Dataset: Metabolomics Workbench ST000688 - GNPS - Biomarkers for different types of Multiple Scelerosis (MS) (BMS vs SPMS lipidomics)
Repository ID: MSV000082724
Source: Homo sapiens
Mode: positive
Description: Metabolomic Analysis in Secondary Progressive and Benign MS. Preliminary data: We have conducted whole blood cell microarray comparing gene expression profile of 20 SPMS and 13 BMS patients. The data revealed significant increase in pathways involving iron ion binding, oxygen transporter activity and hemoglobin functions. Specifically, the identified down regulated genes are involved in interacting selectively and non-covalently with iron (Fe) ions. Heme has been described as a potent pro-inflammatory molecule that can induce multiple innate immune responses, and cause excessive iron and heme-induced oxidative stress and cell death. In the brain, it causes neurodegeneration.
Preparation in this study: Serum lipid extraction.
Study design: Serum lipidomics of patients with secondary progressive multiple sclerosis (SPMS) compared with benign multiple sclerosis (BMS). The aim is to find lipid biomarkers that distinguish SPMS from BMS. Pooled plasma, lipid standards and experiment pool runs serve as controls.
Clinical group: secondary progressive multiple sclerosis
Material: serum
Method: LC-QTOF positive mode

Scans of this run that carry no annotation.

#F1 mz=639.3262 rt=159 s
337.0218	49
338.0256	47
339.0274	38
393.0850	32
394.0889	56
395.0906	54
470.1196	33
471.1221	46
525.1792	24
526.1827	94
527.1858	303
582.2457	253
583.2484	999

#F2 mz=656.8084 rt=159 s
525.1826	72
526.1821	44
527.1876	56
581.2433	293
582.2456	98
583.2481	188
584.2496	275
637.3041	816
638.3074	233
639.3109	350
640.3141	999
648.2956	39
654.3313	125
656.8121	153

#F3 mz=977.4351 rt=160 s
659.2883	999
659.7882	27
660.2920	203
977.4402	746

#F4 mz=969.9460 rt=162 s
637.3083	8
643.3121	91
644.3177	50
645.3150	7
651.2990	37
651.8014	97
652.3021	23
659.2866	319
660.2883	172
660.7986	11
661.3192	75
662.3284	37
969.9514	999

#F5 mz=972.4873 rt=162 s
581.2430	155
582.2455	23
637.3051	999
638.3090	215
654.3306	260
655.3325	54
972.4807	154

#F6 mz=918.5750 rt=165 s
282.2780	35
525.1812	39
581.2419	269
637.3052	999
918.5782	633

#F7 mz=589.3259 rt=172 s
59.0622	318
426.3322	8
571.4651	15
571.4861	16
587.4252	10
589.3278	999

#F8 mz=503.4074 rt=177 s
119.0834	9
215.1476	8
222.1450	59
233.2259	9
294.3200	10
301.1401	7
326.2903	10
355.2570	27
397.3045	11
443.2230	24
449.3738	12
467.3881	37
485.3966	133
503.4120	999

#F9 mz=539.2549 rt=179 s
107.0478	65
131.0488	31
131.0833	54
145.0646	30
159.0799	444
175.0134	103
184.0718	78
231.0782	95
253.1206	33
287.1384	23
483.1901	127
521.3779	75
522.4256	41
539.2565	999

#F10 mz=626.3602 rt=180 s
88.0778	14
88.1118	223
167.0719	31
346.2649	18
433.3635	123
539.2471	51
566.3365	6
591.4516	48
609.3845	30
609.4908	6
626.3578	999

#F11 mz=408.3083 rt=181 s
81.0183	121
94.0260	57
164.1035	56
178.1198	81
195.1217	77
206.1501	85
220.1667	59
221.1734	649
250.1767	999
266.1715	359
362.3013	223
391.3414	65
406.2916	216
408.3069	591

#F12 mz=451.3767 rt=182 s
95.0889	35
137.1338	14
155.1055	12
284.2634	37
349.2650	22
391.3571	49
405.3626	24
415.3544	155
416.3629	28
433.3060	18
433.3693	113
433.4053	29
434.1566	70
451.3735	999

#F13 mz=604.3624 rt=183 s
74.0966	304
119.0841	22
323.2774	285
324.2786	280
386.1694	42
441.3217	23
531.2701	133
540.4805	33
544.3751	64
546.3483	111
586.5020	112
587.3252	164
587.3970	87
604.3623	999

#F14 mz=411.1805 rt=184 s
97.0328	24
111.0444	50
133.0635	667
135.0790	56
245.2201	56
252.1807	76
261.1111	39
277.1041	130
329.2434	109
344.9842	89
351.2856	45
361.3058	23
394.3418	48
411.1784	999

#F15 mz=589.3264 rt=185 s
58.8925	14
59.0616	441
461.3656	10
571.4644	35
589.3243	999

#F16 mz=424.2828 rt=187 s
109.9986	31
237.1474	341
239.1457	64
265.1350	36
266.1487	113
323.2245	999
341.2363	463
383.2518	102
389.3342	49
406.3716	45
407.3327	130
407.3619	75
422.2705	92
424.2793	665

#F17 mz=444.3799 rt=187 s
59.0626	929
310.2103	257
311.2923	106
323.2262	278
324.2289	818
341.2383	130
342.2374	376
363.3677	64
381.3739	92
384.2525	187
384.2997	52
409.3711	95
427.3438	55
444.3797	999

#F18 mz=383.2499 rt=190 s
301.1410	41
323.2257	999
341.2362	407
359.2461	47
383.2553	272

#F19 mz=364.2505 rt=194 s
95.0843	43
153.1580	44
253.2520	108
254.2564	49
255.2590	124
271.2616	44
273.2704	51
323.2248	491
327.2874	63
328.2917	53
329.2953	999
341.2374	284
346.3036	73
347.3057	633

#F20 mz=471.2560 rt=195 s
323.2304	24
394.2424	16
413.2607	32
418.3792	16
436.2974	22
436.3885	79
469.7090	11
471.2542	999

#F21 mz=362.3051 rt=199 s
57.0714	39
71.0868	34
81.0700	23
85.1022	39
95.0850	39
97.1012	20
109.1010	34
137.1312	22
253.2516	284
271.2625	59
327.2889	999
345.2990	562
362.3025	975

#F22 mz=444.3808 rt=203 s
59.0622	919
185.1142	56
199.1688	59
309.2886	78
310.2101	148
311.2951	61
323.2210	155
324.2289	255
342.2388	97
360.2512	28
384.2500	68
409.3671	40
427.3790	31
444.3800	999

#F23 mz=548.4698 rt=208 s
119.0843	130
135.1179	80
191.1459	63
251.1992	441
263.1245	74
279.2288	430
375.3157	66
419.3101	117
495.4170	213
530.4839	79
530.5212	105
531.2729	450
531.2905	79
531.4356	999

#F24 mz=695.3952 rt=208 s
59.0617	232
580.5319	58
635.4155	12
635.4557	127
637.3487	42
637.4067	24
659.3097	31
693.1241	47
693.1576	13
695.3913	999

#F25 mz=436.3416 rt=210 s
71.0873	23
149.0226	809
167.0333	250
251.0515	43
261.1500	58
279.1602	216
391.2856	951
419.2374	37
419.3530	37
419.3767	55
436.3453	999

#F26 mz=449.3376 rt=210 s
59.0619	999
69.0762	24
79.0582	26
431.3491	30
431.3843	256

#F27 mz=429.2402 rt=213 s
59.0642	14
88.1129	35
165.0889	159
180.0691	25
271.1524	31
271.2419	41
310.2802	22
340.2496	12
369.2536	24
429.2403	999

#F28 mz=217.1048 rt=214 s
54.9866	12
55.0200	9
98.9747	142
116.9858	13
128.0620	14
129.0705	9
155.0693	21
156.9314	21
157.0192	154
173.0821	35
175.0270	11
199.0954	35
200.1781	6
217.1039	999

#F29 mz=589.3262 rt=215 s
59.0617	220
88.1130	10
317.1795	12
417.3687	27
426.3217	6
442.3232	18
467.1930	10
529.1423	13
531.2803	18
571.4644	35
571.5060	24
587.5315	13
587.5691	11
589.3270	999

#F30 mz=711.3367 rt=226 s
59.0595	97
59.0656	96
59.0778	22
414.2654	87
609.4255	141
651.3559	324
651.3907	110
651.4285	73
711.3391	999
